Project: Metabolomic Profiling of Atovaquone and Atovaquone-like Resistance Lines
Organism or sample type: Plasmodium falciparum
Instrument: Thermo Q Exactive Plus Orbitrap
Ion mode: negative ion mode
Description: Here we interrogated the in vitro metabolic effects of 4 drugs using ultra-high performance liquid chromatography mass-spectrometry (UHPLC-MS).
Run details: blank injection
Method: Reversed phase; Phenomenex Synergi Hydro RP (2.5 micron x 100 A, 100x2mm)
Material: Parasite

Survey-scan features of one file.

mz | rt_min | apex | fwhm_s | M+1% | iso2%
392.206 | 19.11 | 1.1e5 | 7 | - | -
594.449 | 19.11 | 8.0e4 | 5 | - | -
653.486 | 19.11 | 6.3e4 | 4 | - | -
541.459 | 19.11 | 6.0e4 | 7 | - | -
426.342 | 19.11 | 5.8e4 | 6 | - | -
415.231 | 19.11 | 5.7e4 | 6 | - | -
387.243 | 19.11 | 5.3e4 | 14 | - | -
396.323 | 19.12 | 3.5e5 | 6 | 25 | -
418.316 | 19.12 | 2.7e5 | 8 | 19 | -
394.294 | 19.12 | 2.2e5 | 8 | - | -
459.270 | 19.12 | 1.9e5 | 5 | - | -
411.262 | 19.12 | 1.7e5 | 6 | - | -
417.319 | 19.12 | 1.4e5 | 6 | - | -
508.376 | 19.12 | 1.4e5 | 9 | 29 | -
661.564 | 19.12 | 1.3e5 | 5 | 43 | -
337.287 | 19.12 | 1.3e5 | 8 | - | -
935.226 | 19.12 | 1.3e5 | 35 | - | -
605.465 | 19.12 | 1.0e5 | 5 | - | -
458.273 | 19.12 | 9.4e4 | 5 | - | -
467.109 | 19.12 | 9.0e4 | 32 | - | -
647.477 | 19.12 | 8.4e4 | 8 | - | -
591.449 | 19.12 | 5.7e4 | 4 | - | -
314.217 | 19.12 | 5.5e4 | 8 | - | -
562.423 | 19.12 | 5.3e4 | 3 | - | -
484.449 | 19.12 | 5.3e4 | 5 | - | -
268.228 | 19.13 | 8.7e4 | 6 | - | -
393.276 | 19.13 | 5.6e4 | 19 | - | -
435.248 | 19.13 | 5.6e4 | 6 | - | -
456.286 | 19.13 | 5.4e4 | 4 | - | -
480.217 | 19.14 | 2.0e5 | 7 | 22 | -
636.460 | 19.14 | 1.0e5 | 7 | - | -
691.575 | 19.14 | 8.8e4 | 6 | - | -
340.233 | 19.14 | 7.2e4 | 7 | - | -
348.022 | 19.14 | 5.6e4 | 5 | - | -
313.214 | 19.15 | 2.8e5 | 9 | - | -
412.271 | 19.15 | 2.2e5 | 8 | 26 | -
448.326 | 19.15 | 1.9e5 | 9 | - | -
413.339 | 19.15 | 1.4e5 | 9 | 27 | -
447.330 | 19.15 | 9.3e4 | 8 | - | -
401.266 | 19.15 | 6.7e4 | 11 | - | -
470.033 | 19.15 | 6.7e4 | 5 | - | -
566.381 | 19.15 | 5.3e4 | 8 | - | -
269.187 | 19.16 | 3.9e5 | 6 | 18 | -
625.434 | 19.16 | 1.0e5 | 4 | 48 | -
322.275 | 19.16 | 9.6e4 | 6 | - | -
623.439 | 19.16 | 6.3e4 | 3 | - | -
368.292 | 19.17 | 2.1e5 | 8 | 25 | -
496.339 | 19.17 | 1.4e5 | 6 | 29 | -
595.506 | 19.17 | 1.2e5 | 9 | 43 | -
442.318 | 19.17 | 8.6e4 | 9 | - | -
539.407 | 19.17 | 6.9e4 | 17 | - | -
726.496 | 19.18 | 9.9e4 | 5 | - | -
305.164 | 19.18 | 7.9e4 | 6 | - | -
559.376 | 19.18 | 6.2e4 | 5 | - | -
620.465 | 19.18 | 5.5e4 | 7 | - | -
318.184 | 19.18 | 3.0e5 | 9 | 20 | 31
303.229 | 19.18 | 2.1e5 | 7 | - | -
501.250 | 19.18 | 1.5e5 | 6 | 33 | -
579.511 | 19.18 | 1.4e5 | 5 | 40 | -
256.228 | 19.18 | 1.4e5 | 6 | - | -
302.234 | 19.18 | 1.1e5 | 8 | - | -
329.209 | 19.18 | 1.0e5 | 7 | - | -
485.233 | 19.18 | 8.0e4 | 5 | - | -
509.396 | 19.18 | 7.9e4 | 6 | - | -
656.381 | 19.18 | 7.4e4 | 4 | - | -
325.203 | 19.18 | 6.5e4 | 6 | - | -
523.412 | 19.18 | 6.4e4 | 6 | - | -
543.381 | 19.18 | 5.5e4 | 3 | - | -
690.366 | 19.18 | 5.4e4 | 3 | - | -
509.360 | 19.19 | 3.8e5 | 8 | 28 | -
493.365 | 19.19 | 3.5e5 | 5 | 27 | -
302.189 | 19.19 | 3.0e5 | 6 | 22 | 29
354.265 | 19.19 | 2.0e5 | 6 | 20 | -
389.258 | 19.19 | 2.0e5 | 6 | - | -
325.214 | 19.19 | 1.9e5 | 8 | - | -
356.245 | 19.19 | 1.8e5 | 46 | 24 | -
459.203 | 19.19 | 1.5e5 | 6 | 25 | -
640.350 | 19.19 | 1.2e5 | 6 | 39 | -
362.255 | 19.19 | 1.2e5 | 6 | - | -
471.381 | 19.19 | 1.1e5 | 9 | - | -
457.187 | 19.19 | 7.7e4 | 5 | - | -
449.174 | 19.19 | 6.8e4 | 6 | - | -
416.277 | 19.19 | 6.2e4 | 5 | - | -
391.255 | 19.19 | 6.1e4 | 4 | - | -
936.229 | 19.19 | 6.1e4 | 39 | - | -
415.282 | 19.19 | 5.6e4 | 24 | - | -
368.970 | 19.19 | 5.3e4 | 5 | - | -
395.328 | 19.20 | 2.5e5 | 6 | 26 | -
426.323 | 19.20 | 1.0e5 | 6 | - | -
403.189 | 19.20 | 6.8e4 | 5 | - | -
350.281 | 19.20 | 5.8e4 | 6 | - | -
328.249 | 19.20 | 5.7e4 | 5 | - | -
580.433 | 19.21 | 1.2e5 | 7 | 31 | -
494.970 | 19.22 | 3.9e5 | 5 | 12 | -
297.219 | 19.22 | 2.6e5 | 47 | - | -
382.224 | 19.22 | 7.7e4 | 36 | - | -
317.200 | 19.22 | 7.6e4 | 6 | - | -
315.266 | 19.22 | 7.6e4 | 7 | - | -
492.381 | 19.22 | 6.9e4 | 5 | - | -
387.323 | 19.22 | 5.5e4 | 6 | - | -
